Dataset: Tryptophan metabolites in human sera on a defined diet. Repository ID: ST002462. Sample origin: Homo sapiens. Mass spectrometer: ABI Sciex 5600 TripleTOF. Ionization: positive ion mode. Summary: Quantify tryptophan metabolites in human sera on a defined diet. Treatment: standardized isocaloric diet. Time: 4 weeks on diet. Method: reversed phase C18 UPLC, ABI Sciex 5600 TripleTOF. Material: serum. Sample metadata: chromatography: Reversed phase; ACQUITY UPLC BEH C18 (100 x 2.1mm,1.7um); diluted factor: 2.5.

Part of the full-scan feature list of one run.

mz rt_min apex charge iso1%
461.347 14.22 5.2e2 - -
476.023 14.22 4.6e2 - -
493.419 14.22 3.6e2 - -
341.351 14.22 3.2e2 - -
459.359 14.22 3.2e2 - -
423.325 14.22 3.0e2 - -
447.404 14.26 1.0e3 1 37
359.339 14.26 4.8e2 - -
436.400 14.26 3.9e2 - -
343.264 14.26 3.9e2 - -
289.211 14.26 3.0e2 - -
447.375 14.26 2.1e2 - -
411.357 14.26 1.7e2 - -
373.351 14.26 1.7e2 - -
262.179 14.26 1.7e2 - -
240.225 14.26 1.6e2 - -
484.445 14.30 1.1e3 - -
440.415 14.30 7.3e2 - -
214.204 14.30 7.2e2 - -
423.385 14.30 6.9e2 - -
350.274 14.30 6.9e2 - -
351.289 14.30 6.7e2 - -
402.813 14.30 3.2e2 - -
427.303 14.30 2.9e2 - -
373.321 14.30 2.7e2 - -
317.249 14.30 2.2e2 - -
283.295 14.30 2.2e2 - -
399.833 14.30 2.0e2 - -
304.262 14.30 1.8e2 - -
225.211 14.30 1.5e2 - -
444.389 14.34 1.0e3 - -
477.380 14.34 7.0e2 - -
455.389 14.34 6.8e2 - -
349.224 14.34 3.2e2 - -
381.320 14.34 2.9e2 - -
305.279 14.34 2.3e2 - -
446.669 14.34 2.1e2 3 72
426.302 14.34 2.0e2 - -
355.155 14.34 1.9e2 - -
212.189 14.34 1.5e2 - -
355.329 14.34 1.5e2 - -
344.296 14.38 2.3e2 - -
384.346 14.38 1.9e2 - -
289.677 14.41 9.7e2 2 32
462.358 14.41 7.9e2 1 22
483.916 14.41 5.4e2 - -
290.676 14.41 5.4e2 - -
492.427 14.41 3.0e2 - -
273.202 14.41 2.6e2 - -
435.362 14.41 1.3e2 - -
353.222 14.45 9.1e2 - -
482.324 14.45 8.4e2 - -
371.236 14.45 8.3e2 1 29
415.207 14.45 5.6e2 - -
464.881 14.45 5.3e2 - -
272.699 14.45 4.3e2 - -
273.255 14.45 4.3e2 - -
291.266 14.45 3.8e2 - -
240.126 14.45 2.6e2 - -
421.383 14.45 2.1e2 - -
269.278 14.45 2.0e2 - -
493.426 14.49 9.6e2 - -
488.389 14.49 5.4e2 - -
471.441 14.49 5.1e2 - -
380.297 14.49 3.9e2 - -
493.724 14.49 3.0e2 3 65
309.244 14.49 2.7e2 - -
461.901 14.49 2.7e2 2 88
417.316 14.49 2.5e2 - -
430.317 14.49 1.9e2 - -
447.363 14.53 6.0e2 - -
281.284 14.53 5.4e2 - -
235.233 14.53 3.5e2 - -
315.216 14.53 3.2e2 - -
283.276 14.57 1.1e3 - -
245.255 14.57 1.0e3 - -
207.198 14.57 8.3e2 - -
291.304 14.57 7.2e2 - -
336.272 14.57 6.7e2 - -
172.152 14.57 6.5e2 - -
194.137 14.57 5.6e2 - -
225.211 14.57 5.5e2 - -
189.185 14.57 4.7e2 - -
440.321 14.57 4.6e2 - -
337.279 14.57 4.5e2 - -
451.372 14.57 4.3e2 - -
485.387 14.57 4.1e2 - -
155.123 14.57 4.0e2 - -
363.300 14.57 2.7e2 - -
292.262 14.57 2.5e2 - -
351.345 14.57 2.3e2 - -
369.395 14.57 2.2e2 - -
220.138 14.57 2.1e2 - -
262.181 14.57 2.1e2 - -
255.262 14.61 9.4e2 - -
393.345 14.61 8.4e2 - -
249.215 14.61 7.8e2 - -
442.361 14.61 7.6e2 2 39
450.876 14.61 6.8e2 - -
257.278 14.61 6.8e2 - -
367.293 14.61 6.2e2 - -
484.392 14.61 5.1e2 - -
371.150 14.61 5.0e2 - -
495.375 14.61 4.6e2 - -
364.328 14.61 4.0e2 - -
307.262 14.61 4.0e2 - -
274.688 14.61 3.6e2 - -
437.395 14.61 3.4e2 - -
455.370 14.61 3.0e2 - -
300.182 14.61 2.9e2 - -
239.118 14.61 2.5e2 - -
267.264 14.61 2.4e2 - -
395.383 14.61 2.3e2 - -
333.285 14.61 1.9e2 - -
394.353 14.61 1.6e2 - -
375.340 14.61 1.5e2 - -
90.514 14.61 1.4e2 - -
306.196 14.61 1.4e2 - -
99.977 14.61 1.4e2 - -
453.855 14.64 9.4e2 2 51
227.226 14.64 5.1e2 - -
319.265 14.64 4.4e2 - -
349.281 14.64 3.7e2 - -
460.386 14.64 3.5e2 - -
229.170 14.64 3.1e2 - -
371.214 14.64 2.3e2 - -
311.187 14.64 1.7e2 - -
242.312 14.64 1.5e2 - -
311.298 14.64 1.2e2 - -
223.195 14.68 1.0e3 - -
108.090 14.68 7.0e2 - -
466.018 14.68 6.9e2 3 136
264.225 14.68 6.7e2 - -
104.116 14.68 5.8e2 - -
428.860 14.68 5.7e2 - -
420.342 14.68 5.5e2 1 41
124.976 14.68 5.4e2 - -
98.970 14.68 5.1e2 - -
52.021 14.68 4.4e2 - -
150.143 14.68 4.3e2 - -
309.279 14.68 3.7e2 - -
255.228 14.68 2.9e2 - -
55.011 14.68 2.8e2 - -
69.999 14.68 2.6e2 - -
100.965 14.68 2.4e2 - -
143.973 14.68 2.1e2 - -
164.161 14.68 1.9e2 - -
84.003 14.68 1.9e2 - -
118.097 14.68 1.9e2 - -
365.277 14.68 1.8e2 - -
356.339 14.68 1.7e2 - -
188.075 14.68 1.5e2 - -
361.321 14.68 1.5e2 - -
115.105 14.68 1.3e2 - -
95.093 14.72 5.3e2 - -
477.378 14.72 2.2e2 - -
193.143 14.72 2.2e2 - -
435.368 14.72 2.1e2 - -
335.298 14.72 2.0e2 - -
317.287 14.72 1.7e2 - -
327.218 14.72 1.4e2 - -
359.340 14.76 9.6e2 - -
195.196 14.76 5.6e2 - -
332.300 14.76 3.7e2 - -
251.156 14.76 1.5e2 - -
54.035 14.76 1.4e2 - -
165.144 14.80 8.0e2 - -
147.131 14.80 5.8e2 - -
417.355 14.80 2.2e2 - -
327.119 14.80 1.6e2 - -
307.191 14.80 1.5e2 - -
323.190 14.80 1.4e2 - -
409.822 14.80 1.4e2 - -
329.287 14.84 8.7e2 - -
266.206 14.84 5.0e2 - -
243.243 14.84 5.0e2 - -
388.305 14.84 2.8e2 - -
393.262 14.84 2.7e2 - -
401.348 14.84 2.1e2 - -
398.330 14.84 1.6e2 - -
375.300 14.84 1.4e2 - -
169.140 14.87 1.1e3 - -
211.193 14.87 9.2e2 - -
494.424 14.87 8.3e2 - -
193.180 14.87 7.6e2 - -
121.112 14.87 5.7e2 - -
149.111 14.87 5.6e2 - -
229.227 14.87 5.2e2 - -
497.411 14.87 4.0e2 - -
373.324 14.87 2.5e2 - -
341.199 14.87 2.0e2 - -
405.352 14.87 1.3e2 - -
385.307 14.91 1.0e3 - -
95.093 14.91 9.1e2 - -
395.293 14.91 8.7e2 - -
196.163 14.91 7.1e2 - -
276.265 14.91 6.5e2 - -
133.114 14.91 5.0e2 - -
137.146 14.91 4.4e2 - -
409.319 14.91 3.9e2 - -
